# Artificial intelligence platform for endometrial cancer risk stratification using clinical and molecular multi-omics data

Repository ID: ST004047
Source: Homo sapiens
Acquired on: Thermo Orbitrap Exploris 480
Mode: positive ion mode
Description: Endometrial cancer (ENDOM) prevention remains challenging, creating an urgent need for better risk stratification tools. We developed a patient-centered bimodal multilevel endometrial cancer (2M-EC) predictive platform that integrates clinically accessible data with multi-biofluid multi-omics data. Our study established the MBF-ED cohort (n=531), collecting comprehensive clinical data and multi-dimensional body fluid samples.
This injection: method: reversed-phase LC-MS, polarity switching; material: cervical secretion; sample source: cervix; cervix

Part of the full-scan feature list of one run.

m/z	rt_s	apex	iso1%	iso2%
702.535	507	2.6e6	39	-
754.536	507	8.2e5	-	-
159.149	507	7.5e5	-	-
118.128	507	6.8e5	-	-
473.345	508	4.3e6	-	-
438.379	508	4.1e6	32	-
451.362	508	2.4e6	-	-
831.570	508	1.2e6	-	-
452.373	508	1.1e6	-	-
790.587	508	9.9e5	-	-
526.291	508	9.1e5	-	-
302.215	508	8.3e5	-	-
421.352	509	1.9e6	-	-
819.608	509	1.3e6	-	-
296.295	509	1.1e6	-	-
663.466	509	1.0e6	-	-
195.123	509	8.0e5	-	-
130.159	510	9.0e5	-	-
610.372	511	2.1e6	-	-
603.300	511	1.1e6	-	-
524.334	511	9.6e5	-	-
429.319	511	4.1e6	24	-
478.329	511	3.9e6	-	-
407.337	511	3.4e6	24	-
459.248	511	3.3e6	-	-
377.326	511	3.0e6	-	-
399.308	511	2.0e6	-	-
394.353	511	1.7e6	-	-
534.295	511	1.7e6	-	-
554.393	511	1.1e6	-	-
414.358	512	3.6e6	-	-
531.274	512	2.8e6	-	-
619.439	512	2.5e6	-	-
572.371	512	1.5e6	-	-
700.479	512	1.2e6	147	-
83.060	512	8.6e5	-	-
132.145	512	7.4e5	-	-
589.327	513	1.8e6	-	-
543.343	513	5.4e6	-	-
485.289	513	4.7e6	-	-
818.605	513	2.4e6	-	-
685.804	513	1.2e6	141	-
389.305	513	1.0e6	-	-
363.310	514	3.9e6	-	-
575.413	514	3.2e6	-	-
385.292	514	2.4e6	-	-
671.128	514	2.0e6	123	-
380.337	514	1.5e6	-	-
355.282	514	7.8e5	-	-
550.350	514	3.9e6	-	-
656.453	514	3.0e6	-	-
299.062	514	1.8e6	-	-
657.122	514	1.8e6	-	-
796.585	514	1.1e6	-	-
86.953	514	6.6e5	-	-
499.372	515	1.3e6	-	-
504.344	515	1.2e6	-	-
333.300	515	1.2e6	-	-
641.777	516	3.5e6	95	-
76.039	516	3.0e6	-	-
313.274	516	1.9e6	-	-
87.288	516	9.7e5	-	-
317.234	516	8.0e5	-	-
627.102	517	5.0e6	73	-
531.387	517	4.3e6	-	-
476.274	517	1.7e6	-	-
932.139	517	1.6e6	-	-
558.320	517	1.4e6	-	-
327.201	517	1.3e6	-	-
433.379	517	1.2e6	-	-
530.324	517	3.2e6	-	-
806.567	518	5.3e6	57	-
612.427	518	4.5e6	62	-
254.248	518	4.2e6	17	-
341.266	518	1.4e6	-	-
909.622	518	1.5e6	115	-
455.345	518	1.2e6	-	-
91.054	518	6.5e5	-	-
487.360	519	4.6e6	-	-
597.751	519	3.9e6	95	-
242.248	519	3.0e6	-	-
892.657	519	2.5e6	-	-
887.609	519	2.2e6	120	-
283.175	519	1.4e6	-	-
308.295	519	1.4e6	-	-
792.589	520	3.9e6	-	-
583.076	520	3.3e6	87	-
502.290	520	4.5e6	18	-
568.401	520	3.5e6	114	-
848.631	520	3.3e6	-	-
865.596	520	2.4e6	142	-
319.299	520	1.9e6	-	-
462.298	520	1.6e6	-	-
376.319	520	1.0e6	-	-
548.370	521	4.0e6	-	-
843.584	521	3.7e6	87	-
335.294	521	3.1e6	-	-
410.374	521	2.2e6	-	-
581.243	521	1.4e6	-	-
804.604	522	5.0e6	48	-
821.570	522	4.8e6	106	-
443.334	522	4.5e6	24	-
553.725	522	3.6e6	84	-
239.149	522	1.8e6	-	-
421.352	522	1.2e6	-	-
799.558	523	5.5e6	77	-
539.049	523	2.9e6	90	-
666.434	523	1.8e6	-	-
524.373	524	3.0e6	75	-
184.170	525	5.4e6	-	-
198.185	525	5.1e6	-	-
175.148	525	4.9e6	-	-
109.101	525	3.8e6	-	-
224.201	525	3.7e6	-	-
156.138	525	3.5e6	-	-
399.308	525	3.4e6	-	-
394.353	525	3.4e6	-	-
170.154	525	3.3e6	-	-
196.170	525	3.3e6	-	-
179.179	525	2.9e6	-	-
128.107	525	2.9e6	-	-
91.054	525	2.7e6	-	-
377.326	525	2.6e6	-	-
149.132	525	2.5e6	-	-
161.132	525	2.5e6	-	-
142.123	525	2.4e6	-	-
147.117	525	2.3e6	-	-
114.091	525	2.2e6	-	-
212.201	525	2.2e6	-	-
165.164	525	2.2e6	-	-
163.148	525	2.2e6	-	-
189.164	525	2.1e6	-	-
123.117	525	2.1e6	-	-
193.159	525	2.1e6	-	-
121.101	525	1.8e6	-	-
179.143	525	1.7e6	-	-
100.076	525	1.6e6	-	-
133.101	525	1.6e6	-	-
105.070	525	1.5e6	-	-
182.154	525	1.5e6	-	-
207.174	525	1.3e6	-	-
195.123	525	1.3e6	-	-
115.136	525	9.6e5	-	-
210.185	526	2.9e6	-	-
135.117	526	1.2e6	-	-
510.355	526	3.8e6	-	-
84.081	526	3.2e6	-	-
480.365	527	2.2e6	-	-
506.360	527	1.1e6	-	-
242.248	528	2.6e6	-	-
796.526	528	1.3e6	-	-
875.683	529	1.2e6	-	-
316.230	530	5.1e6	28	-
460.280	530	2.2e6	-	-
454.389	530	1.5e6	-	-
84.509	530	1.2e6	-	-
254.248	530	1.6e6	-	-
87.288	530	5.8e5	-	-
650.439	531	3.6e6	39	-
545.402	531	1.4e6	-	-
633.454	531	1.2e6	-	-
327.201	531	6.3e5	-	-
758.478	532	1.6e6	-	-
603.292	532	1.4e6	-	-
556.441	532	1.3e6	-	-
546.282	532	1.2e6	-	-
768.525	532	1.1e6	111	-
739.174	532	2.0e6	123	-
268.264	532	1.9e6	-	-
754.183	532	1.9e6	-	-
817.625	532	1.7e6	-	-
818.608	532	1.6e6	-	-
421.379	532	1.5e6	-	-
361.273	532	9.4e5	-	-
589.428	533	1.2e6	-	-
512.416	533	1.2e6	-	-
676.454	533	7.9e5	-	-
84.398	534	4.2e6	-	-
724.496	534	2.6e6	138	-
501.376	534	1.7e6	-	-
354.336	534	1.4e6	-	-
468.389	534	1.2e6	-	-
283.175	534	9.1e5	-	-
709.823	534	4.4e6	74	-
466.329	534	2.1e6	-	-
534.392	534	1.9e6	-	-
242.248	535	4.0e6	-	-
319.284	535	2.0e6	-	-
363.311	535	1.4e6	-	-
131.118	535	1.2e6	-	-
424.363	535	1.1e6	-	-
256.264	536	4.7e6	-	-
695.147	536	4.0e6	113	-
818.619	536	1.8e6	66	-
542.453	536	1.1e6	-	-
452.394	536	4.4e6	-	-
680.472	536	4.0e6	133	-
522.282	536	2.6e6	-	-
1012.190	536	1.8e6	-	-
457.349	536	1.6e6	-	-
